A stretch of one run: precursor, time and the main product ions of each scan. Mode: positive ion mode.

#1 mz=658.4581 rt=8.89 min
m/e	height
133.0918	7
147.1157	8
169.0251	8
187.0329	11
439.3806	8
503.2999	11
643.4588	17
644.4481	7
655.4357	8
658.4568	100

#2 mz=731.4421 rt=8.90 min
m/e	height
133.0854	5
177.1131	3
184.0727	11
297.2816	4
337.2733	3
572.5363	4
687.4469	4
729.4531	6
729.5288	3
731.4438	100

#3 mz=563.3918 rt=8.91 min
m/e	height
165.0879	23
207.1003	41
207.1345	100
208.1388	15
249.1441	15
251.1233	27
267.1562	20
309.2774	74
310.2821	20
561.3856	16

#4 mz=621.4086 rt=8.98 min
m/e	height
239.0183	16
279.0540	16
285.0225	12
313.2320	12
323.1449	11
357.2582	30
393.2050	10
551.3194	14
567.2708	17
621.4100	100

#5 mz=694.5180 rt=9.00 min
m/e	height
117.0908	37
175.1325	100
233.1744	81
291.2169	21
309.2794	29
337.1055	17
349.2603	17
447.2971	23
505.3434	18
692.3723	20

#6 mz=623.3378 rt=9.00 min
m/e	height
279.0527	16
313.2357	25
314.2381	13
357.2547	30
393.2005	15
401.2852	15
437.2233	11
567.2759	16
621.4033	100
623.3430	38

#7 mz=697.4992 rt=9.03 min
m/e	height
117.0889	60
175.1322	94
186.1230	45
233.1743	100
291.2144	37
309.2776	30
389.2495	41
407.2968	39
447.2874	44
563.3781	27

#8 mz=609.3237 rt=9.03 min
m/e	height
309.2765	54
310.2845	9
327.2258	100
328.2308	21
395.3654	20
413.3728	19
479.2628	17
497.1991	10
553.2679	15
609.3187	46

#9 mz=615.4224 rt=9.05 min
m/e	height
177.1123	5
231.0641	6
275.1951	4
285.0305	5
296.1518	5
321.0698	4
499.3567	4
613.3778	10
613.4222	31
615.4215	100

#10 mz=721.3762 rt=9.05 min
m/e	height
133.0844	9
184.0700	26
199.1304	7
231.0643	7
337.1019	13
365.1366	6
533.3112	6
578.5179	6
719.4481	8
721.3731	100

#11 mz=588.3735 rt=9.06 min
m/e	height
165.0184	9
190.9965	20
209.0071	62
210.0103	4
227.0155	3
237.0023	100
238.0038	11
255.0118	51
256.0156	7
311.0764	6

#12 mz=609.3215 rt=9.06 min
m/e	height
309.2753	50
327.2240	100
328.2301	22
395.3652	16
423.1909	17
479.2580	51
497.1988	17
507.2532	28
553.2585	34
609.3215	92

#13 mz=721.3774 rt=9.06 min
m/e	height
184.0757	11
323.0867	6
365.1349	6
459.3157	4
577.5216	6
591.2228	4
665.3064	5
718.4614	5
719.4891	7
721.3761	100

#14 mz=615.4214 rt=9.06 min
m/e	height
134.1031	6
169.0997	7
237.0072	6
239.0202	9
255.0125	6
285.0244	7
323.1424	9
337.1010	22
613.4235	45
615.4249	100

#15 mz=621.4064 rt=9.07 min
m/e	height
143.1073	7
279.0557	8
285.0246	13
313.2359	13
337.1020	48
338.1043	12
357.2569	26
419.2128	7
619.4303	10
621.4099	100

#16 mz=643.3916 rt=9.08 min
m/e	height
221.1077	3
261.1122	3
267.0134	24
285.0197	9
313.0200	12
325.1928	7
337.1013	9
338.1043	6
641.4611	6
643.3895	100

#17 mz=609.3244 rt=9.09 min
m/e	height
173.1164	9
309.2761	19
325.2055	9
327.2242	54
413.3745	13
479.2573	29
497.1952	32
553.2585	47
554.2596	12
609.3196	100

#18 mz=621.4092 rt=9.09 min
m/e	height
239.0220	15
285.0202	9
313.2348	25
314.2365	8
337.1048	23
338.1189	7
357.2586	28
393.1962	9
619.4345	8
621.4080	100

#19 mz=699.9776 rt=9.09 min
m/e	height
244.1608	26
339.2856	39
351.0683	36
364.2627	23
367.0670	39
369.0780	25
423.1234	25
425.1529	28
611.3503	24
699.9707	100

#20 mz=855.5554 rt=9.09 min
m/e	height
133.0841	38
161.1115	10
195.0964	9
227.1253	10
265.1699	9
309.2756	16
427.3506	9
551.3232	15
851.4751	13
855.5534	100

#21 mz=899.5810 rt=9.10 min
m/e	height
93.0720	10
189.1073	14
227.1271	13
347.7356	14
483.3816	9
555.3389	12
787.8342	12
879.5988	10
896.6404	12
899.5765	100

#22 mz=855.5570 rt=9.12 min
m/e	height
133.0897	8
133.1210	7
184.0718	6
211.1731	7
478.7842	6
551.3169	17
552.3140	6
643.3939	9
853.4682	20
855.5529	100

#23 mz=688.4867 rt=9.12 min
m/e	height
156.0943	32
175.1318	80
449.2310	40
571.4036	59
572.3965	39
685.3632	44
685.4155	77
685.4736	99
686.4535	34
688.4897	100

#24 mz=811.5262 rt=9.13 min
m/e	height
89.0616	9
133.0943	7
184.0732	39
337.1031	22
365.1356	21
751.5395	7
808.5870	9
809.4955	7
809.5878	14
811.5281	100

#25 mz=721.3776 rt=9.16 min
m/e	height
184.0718	22
225.0411	10
297.0230	10
315.0411	8
337.1048	21
339.2885	7
407.2493	7
666.3120	8
719.4705	8
721.3701	100

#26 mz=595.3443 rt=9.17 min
m/e	height
257.0288	3
258.0323	2
409.1468	2
465.2105	5
466.2090	2
483.2140	2
539.2815	15
540.2814	3
593.3276	3
595.3434	100

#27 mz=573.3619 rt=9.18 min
m/e	height
139.0376	7
165.0143	8
167.0347	6
171.0300	5
183.0302	16
193.0087	6
211.0227	14
239.0183	13
257.0275	100
258.0309	13

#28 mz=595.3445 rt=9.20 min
m/e	height
199.1308	4
257.0302	3
258.0305	2
410.1435	2
465.2133	7
483.2220	3
539.2796	14
540.2826	3
593.3235	4
595.3442	100

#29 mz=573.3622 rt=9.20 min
m/e	height
139.0366	13
165.0195	24
171.0273	46
183.0281	42
199.0258	12
211.0247	20
239.0155	23
243.0121	19
257.0270	100
337.1038	18

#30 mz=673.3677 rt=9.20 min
m/e	height
279.1200	5
407.2021	43
408.2040	15
487.1711	5
543.2281	7
599.2920	6
617.3084	15
618.3121	4
671.4766	7
673.3674	100

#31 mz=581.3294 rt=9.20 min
m/e	height
177.1107	6
305.1356	16
394.2054	6
407.2064	11
451.1927	9
479.2610	26
480.2685	8
525.2640	16
579.4163	6
581.3274	100

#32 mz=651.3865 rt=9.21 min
m/e	height
207.0034	15
250.9934	14
278.9888	100
296.9987	22
335.0519	10
337.1037	75
338.1076	20
353.0629	9
409.1221	8
649.4164	8

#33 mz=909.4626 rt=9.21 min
m/e	height
133.0834	6
509.3216	4
559.3549	7
593.3364	15
594.3207	8
595.3447	100
596.3484	25
597.3545	9
673.3678	5
907.6253	4

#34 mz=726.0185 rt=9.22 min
m/e	height
117.0928	38
175.1309	74
177.1130	30
186.1248	36
233.1741	100
291.2140	39
447.2817	25
723.3887	35
723.4679	66
724.4734	34

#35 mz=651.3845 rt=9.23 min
m/e	height
207.0025	18
232.9815	11
250.9903	12
278.9883	100
279.9919	13
297.0016	15
335.0498	24
337.1031	59
353.0672	16
409.1250	13

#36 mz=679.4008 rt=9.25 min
m/e	height
277.0691	3
309.2795	8
337.1043	24
337.1490	3
365.1343	60
366.1391	12
623.3375	9
624.3570	6
677.3808	5
679.4008	100

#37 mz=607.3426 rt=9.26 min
m/e	height
90.0920	8
153.0143	6
225.0030	9
253.1064	6
255.1518	10
271.0034	6
507.2342	7
551.2874	19
605.3384	23
607.3444	100

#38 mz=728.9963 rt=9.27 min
m/e	height
117.0905	25
157.1254	13
175.1327	34
186.1239	24
233.1756	20
244.1631	13
389.2502	25
447.2877	17
505.3346	19
728.9986	100

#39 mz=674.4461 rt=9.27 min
m/e	height
277.0711	34
279.1232	30
305.0663	87
306.0724	29
323.0745	100
324.0761	27
337.1005	27
379.1367	80
407.2088	67
435.2021	51

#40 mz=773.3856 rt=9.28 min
m/e	height
101.0364	10
184.0720	71
185.0746	15
337.0979	11
487.1648	13
699.3211	11
717.3182	20
770.5293	15
771.5354	12
773.3801	100

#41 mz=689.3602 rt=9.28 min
m/e	height
133.0868	10
377.1776	11
389.1720	9
447.2397	11
479.2587	28
497.2791	42
498.2750	13
687.4224	100
687.4923	52
689.3616	51

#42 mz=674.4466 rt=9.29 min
m/e	height
277.0679	60
295.0793	21
305.0652	100
323.0770	83
333.1337	21
339.0725	21
351.1455	24
379.1346	74
407.2096	29
435.2026	28

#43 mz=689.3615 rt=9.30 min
m/e	height
215.0124	11
395.2005	12
423.1956	18
479.2654	76
480.2585	13
497.2732	22
498.2719	10
687.4122	57
687.4769	33
689.3616	100

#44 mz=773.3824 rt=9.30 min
m/e	height
122.1067	12
177.1091	11
184.0718	62
185.0759	14
290.1490	12
717.3208	11
769.5830	12
770.5263	11
770.5863	15
773.3796	100

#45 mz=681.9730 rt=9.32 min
m/e	height
203.1258	10
215.0179	17
221.1367	13
289.0957	16
337.1034	12
365.1355	33
401.2176	12
457.2768	18
679.4024	100
680.4044	46

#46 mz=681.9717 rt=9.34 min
m/e	height
271.0863	25
337.1059	58
345.1525	30
365.1337	75
366.1366	31
401.2157	41
507.3701	18
679.3930	100
679.4427	48
680.4058	44

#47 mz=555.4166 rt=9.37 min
m/e	height
103.0782	8
109.1045	9
177.0835	13
235.1685	8
249.0760	18
269.1344	10
327.1885	8
399.3067	23
553.4024	55
555.4170	100

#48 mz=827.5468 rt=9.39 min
m/e	height
177.1621	8
179.1414	12
184.0709	9
215.1264	9
289.2518	12
379.3576	10
824.5620	17
824.5984	16
825.5569	17
827.5488	100

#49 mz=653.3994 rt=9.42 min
m/e	height
277.2294	10
311.0721	9
337.1074	28
338.1003	25
423.3594	10
585.4069	100
586.4265	25
587.4158	17
607.4091	17
651.4821	28

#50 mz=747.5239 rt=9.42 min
m/e	height
133.0889	18
184.0725	100
185.0826	20
249.1498	13
406.2953	10
603.5195	12
745.3797	11
745.4506	27
745.5271	33
747.5208	77

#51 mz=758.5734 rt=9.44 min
m/e	height
143.1086	8
184.0725	100
185.0785	11
260.2337	9
396.3488	7
447.2828	7
560.5028	12
755.4519	8
755.5183	6
756.5671	9

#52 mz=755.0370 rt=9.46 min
m/e	height
115.0768	31
117.0932	52
143.1057	27
157.1199	47
175.1317	100
186.1252	44
233.1724	55
291.2182	39
447.2940	30
505.3335	35

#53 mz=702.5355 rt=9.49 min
m/e	height
249.0371	15
275.0547	18
321.0623	100
322.0615	16
339.2898	30
349.0562	24
367.0702	36
377.1163	20
423.1251	27
476.2320	25

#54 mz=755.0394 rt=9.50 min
m/e	height
117.0913	60
157.1215	39
175.1323	100
186.1217	34
215.1471	25
233.1743	66
291.2155	37
389.2515	39
447.2981	37
563.3791	26

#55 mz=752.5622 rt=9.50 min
m/e	height
117.0923	57
175.1327	100
215.1647	36
233.1726	96
262.1943	35
291.2168	38
389.2516	33
447.2879	31
621.4160	37
679.4576	31

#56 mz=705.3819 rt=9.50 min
m/e	height
184.0748	6
339.2885	14
361.1627	8
365.1333	10
476.2340	12
649.3102	8
702.4522	6
702.9554	8
703.5276	14
705.3820	100

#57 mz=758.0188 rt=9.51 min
m/e	height
157.1223	19
184.0730	49
186.1236	22
215.1458	16
233.1749	21
389.2476	22
447.2905	18
505.3307	17
755.5457	24
758.0239	100

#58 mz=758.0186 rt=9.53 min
m/e	height
117.0897	17
175.1326	23
184.0738	33
186.1238	28
233.1763	17
389.2482	17
447.2949	22
505.3294	20
679.4573	16
758.0215	100

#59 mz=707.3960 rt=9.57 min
m/e	height
295.0092	2
297.0108	2
313.0214	2
314.0203	2
365.1343	5
577.2639	4
651.3320	11
652.3445	3
705.3759	3
707.3961	100

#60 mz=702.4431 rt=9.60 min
m/e	height
223.0253	10
249.0008	15
251.0201	7
267.0110	10
295.0074	100
296.0120	17
313.0186	64
314.0220	7
369.0830	15
425.1470	13

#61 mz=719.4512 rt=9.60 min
m/e	height
264.9982	34
283.0098	34
311.0712	32
321.0591	32
323.1497	52
367.1404	59
423.2014	100
497.2714	55
526.2696	35
667.3259	32

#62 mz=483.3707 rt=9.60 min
m/e	height
108.0472	9
134.0992	8
159.0762	8
177.1127	10
269.2621	8
310.1744	9
325.2503	10
449.3350	9
481.3623	21
483.3749	100

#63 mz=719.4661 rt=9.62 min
m/e	height
184.0726	34
237.0019	48
264.9994	41
267.0851	38
293.0629	27
311.0746	34
321.0614	27
367.1349	27
423.1988	41
719.4721	100

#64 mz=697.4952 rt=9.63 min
m/e	height
177.1129	7
189.1092	7
197.1532	7
227.1337	8
491.3707	8
628.8842	7
694.4741	8
694.5396	8
695.3976	100
695.5361	12

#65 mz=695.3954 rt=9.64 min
m/e	height
227.1216	6
399.2288	4
565.2760	5
593.3217	8
595.3443	4
621.3167	7
639.3422	5
693.3788	5
693.4690	8
695.3929	100

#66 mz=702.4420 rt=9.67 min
m/e	height
223.0231	19
249.0036	24
267.0134	34
295.0069	100
297.0226	39
313.0185	66
315.0340	46
333.0357	11
369.0793	28
371.0969	10

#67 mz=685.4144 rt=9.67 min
m/e	height
223.0210	35
225.0376	38
249.0014	39
267.0157	41
295.0078	60
297.0221	100
313.0130	63
315.0337	75
369.0783	24
685.4240	27

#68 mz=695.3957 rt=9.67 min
m/e	height
227.1281	16
399.2278	13
415.2351	7
491.3813	11
507.3730	7
593.3383	9
621.3205	8
693.3905	19
693.4527	7
695.3943	100

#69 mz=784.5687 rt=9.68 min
m/e	height
117.0901	24
157.1210	22
175.1320	51
184.0730	100
233.1720	30
291.2132	20
781.5872	21
782.5126	45
782.5610	43
784.5741	42

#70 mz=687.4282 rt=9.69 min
m/e	height
223.0202	13
225.0370	23
251.0174	10
269.0248	17
279.0123	9
295.0072	14
297.0231	100
298.0230	21
315.0324	81
371.0933	11

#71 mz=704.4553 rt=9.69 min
m/e	height
225.0383	15
267.0127	13
295.0071	16
297.0224	75
298.0270	12
313.0174	20
315.0328	100
371.0969	24
427.1569	14
651.3326	11

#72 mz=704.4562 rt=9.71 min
m/e	height
225.0378	16
269.0275	7
295.0063	16
297.0225	100
298.0273	14
313.0177	12
315.0327	95
316.0325	8
371.0967	18
427.1599	11

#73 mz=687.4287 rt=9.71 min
m/e	height
223.0190	8
225.0392	27
249.0000	9
251.0159	11
267.0098	7
269.0275	11
297.0229	100
298.0283	15
315.0335	76
371.0974	9

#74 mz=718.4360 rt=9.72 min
m/e	height
237.0013	18
239.0906	37
295.1568	17
311.0740	23
323.1465	44
367.1372	29
423.2001	100
424.2033	29
497.2725	21
525.2689	17

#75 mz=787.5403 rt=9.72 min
m/e	height
157.1230	32
175.1333	54
233.1755	41
389.2447	27
393.2959	100
394.2979	42
413.2641	31
447.2918	33
784.5578	36
787.5429	53

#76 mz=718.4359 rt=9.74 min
m/e	height
239.0918	34
295.1540	26
311.0005	36
311.0760	36
323.1474	70
325.1968	41
367.1368	39
423.2000	100
424.2053	25
497.2695	32

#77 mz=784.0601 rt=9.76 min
m/e	height
117.0908	77
157.1212	39
175.1318	100
186.1221	60
215.1440	40
233.1728	97
393.2953	90
413.2658	50
505.3326	43
784.0547	44

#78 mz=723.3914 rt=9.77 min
m/e	height
149.0578	4
337.0990	7
413.2587	3
593.3231	4
621.3235	3
667.3305	11
668.3328	4
721.4188	6
721.5325	3
723.3923	100

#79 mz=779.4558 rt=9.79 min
m/e	height
115.0735	24
117.0910	37
157.1190	37
175.1317	64
233.1732	45
291.2124	18
349.2565	15
389.2456	13
505.3355	18
779.4532	100

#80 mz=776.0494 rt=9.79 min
m/e	height
175.1349	63
215.1578	46
233.1729	76
291.2150	69
423.1202	99
479.1865	100
535.2562	77
553.2661	75
581.3326	45
609.3247	52

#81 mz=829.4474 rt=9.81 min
m/e	height
171.1390	16
365.1334	9
407.2071	8
483.3783	8
484.3898	10
515.3680	8
826.5966	7
827.4619	7
827.6147	13
829.4448	100

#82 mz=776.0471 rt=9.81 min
m/e	height
117.0920	63
157.1199	61
175.1369	78
233.1797	48
349.0535	82
389.2548	46
423.1266	76
535.2542	100
609.3212	48
773.5625	47

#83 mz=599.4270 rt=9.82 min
m/e	height
133.0845	9
151.0773	9
185.0942	8
240.1302	8
301.2150	12
317.1774	14
319.1855	9
481.3586	10
597.4538	10
599.4338	100

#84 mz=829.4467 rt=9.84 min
m/e	height
337.1050	8
407.2061	7
415.3464	7
483.3730	12
484.3801	17
485.3844	10
825.5672	8
827.5432	13
827.6163	10
829.4496	100

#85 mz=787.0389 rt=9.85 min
m/e	height
175.1324	19
184.0741	36
291.2130	19
389.2503	23
447.2981	25
505.3326	30
563.3766	20
784.5656	22
785.5312	56
787.0373	100

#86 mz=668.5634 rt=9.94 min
m/e	height
85.1037	13
211.1660	12
325.1955	14
365.1256	23
599.4272	100
600.4359	43
601.4313	14
621.4142	32
665.4894	24
666.4783	10

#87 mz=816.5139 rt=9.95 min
m/e	height
117.0889	45
157.1197	29
334.9994	41
353.0124	100
389.2415	34
409.0754	77
447.2893	50
505.3396	27
563.3715	40
679.4565	31

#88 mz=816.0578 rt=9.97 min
m/e	height
117.0897	27
175.1311	21
186.1205	23
233.1723	44
302.2043	22
447.2976	23
621.4136	22
813.0797	35
813.5904	39
816.0602	100

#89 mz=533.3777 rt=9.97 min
m/e	height
99.0821	10
137.1048	15
191.1452	11
207.1196	12
249.1062	12
325.2054	10
389.3376	12
453.4108	10
531.3835	22
533.3762	100

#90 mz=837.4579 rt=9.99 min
m/e	height
103.0369	9
117.0896	11
425.0695	12
707.3851	16
735.3892	17
736.3870	12
834.6636	8
835.5970	31
835.6846	11
837.4605	100

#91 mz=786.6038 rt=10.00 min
m/e	height
171.1393	10
175.1346	9
184.0713	100
232.9100	11
233.1748	12
243.2081	11
296.2546	10
782.5815	13
783.5855	13
784.5974	11

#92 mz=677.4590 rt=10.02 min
m/e	height
142.9411	13
149.0947	10
337.1043	34
338.1030	13
365.1371	81
366.1320	30
489.3523	20
505.3558	15
675.4532	26
677.4585	100

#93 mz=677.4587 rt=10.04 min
m/e	height
142.9362	27
337.1032	61
338.1044	16
365.1369	91
366.1375	18
421.2178	15
489.3545	17
505.3512	16
675.4622	16
677.4573	100

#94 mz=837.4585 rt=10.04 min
m/e	height
238.1542	4
321.2473	5
434.3039	4
699.4456	3
751.4720	3
781.4011	6
782.4081	4
835.4879	4
835.5824	6
837.4602	100

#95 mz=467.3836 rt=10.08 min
m/e	height
95.0865	5
97.1032	7
152.9942	4
169.1277	5
222.1150	8
288.2659	4
464.1649	6
465.3610	28
467.3816	100

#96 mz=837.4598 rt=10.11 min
m/e	height
109.1005	3
507.3528	2
538.2609	2
640.3391	2
761.4126	2
781.4059	4
782.4004	3
835.4766	18
835.6203	3
837.4608	100

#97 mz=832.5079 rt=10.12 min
m/e	height
322.9988	19
379.1425	20
407.1344	16
435.2007	17
481.2047	20
537.2688	100
538.2769	26
639.3337	60
640.3395	31
829.6175	19

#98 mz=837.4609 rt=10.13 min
m/e	height
505.3484	3
537.2639	4
538.2724	3
640.3417	3
779.4186	2
781.3953	4
782.3974	7
833.4672	2
835.4834	14
837.4603	100

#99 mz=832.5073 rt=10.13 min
m/e	height
335.1460	23
351.0672	23
367.0272	23
435.2059	33
481.2008	25
537.2665	100
538.2695	49
639.3351	50
640.3304	22
829.6411	22

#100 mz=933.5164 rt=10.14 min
m/e	height
99.0802	9
117.0895	11
226.9504	9
365.1334	11
468.0853	15
479.3615	8
839.4929	8
929.6653	10
931.6569	16
933.5203	100

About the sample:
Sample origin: Homo sapiens
Instrument: maXis
Study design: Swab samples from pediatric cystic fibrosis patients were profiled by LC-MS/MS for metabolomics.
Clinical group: pediatric cystic fibrosis
Method: maXis LC-MS/MS
Dataset: Pediatric CF samples
